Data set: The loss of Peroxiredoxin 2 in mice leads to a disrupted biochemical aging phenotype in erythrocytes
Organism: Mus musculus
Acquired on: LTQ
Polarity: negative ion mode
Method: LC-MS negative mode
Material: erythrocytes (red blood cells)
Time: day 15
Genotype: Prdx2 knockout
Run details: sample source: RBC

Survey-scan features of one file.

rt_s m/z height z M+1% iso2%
307 427.4 2.2e3 - - -
307 508.1 1.9e3 1 50 -
307 729.3 1.6e3 - - -
307 600.1 1.1e3 - - -
307 685.4 1.1e3 - - -
307 791.8 9.4e2 - - -
307 524.4 4.1e3 1 32 25
307 358.2 3.1e3 - - -
307 483.3 1.9e3 - - -
307 463.0 1.6e3 - - -
307 548.3 1.1e3 - - -
307 506.6 1.0e3 - - -
308 418.5 6.0e3 - - -
308 308.5 2.7e3 - - -
308 204.5 2.1e3 - - -
308 393.1 1.9e3 - - -
308 601.2 1.3e3 - - -
308 499.7 1.1e3 - - -
308 490.2 1.1e3 - - -
308 688.6 1.1e3 - - -
308 588.4 9.5e2 - - -
308 362.2 4.7e3 - - -
308 273.3 4.7e3 - - -
308 268.6 4.6e3 - - -
308 820.2 3.3e3 - - -
308 760.4 2.8e3 - - -
308 357.6 2.7e3 - - -
308 388.1 1.9e3 - - -
308 520.1 1.4e3 - - -
308 477.2 1.2e3 - - -
308 597.8 1.1e3 - - -
309 263.3 8.8e3 - - -
309 365.3 3.3e3 - - -
309 452.9 1.9e3 - - -
309 546.6 1.7e3 - - -
309 484.6 1.2e3 - - -
309 584.0 1.0e3 - - -
309 824.4 9.7e2 - - -
309 861.6 9.6e2 - - -
309 370.7 7.3e3 1 38 -
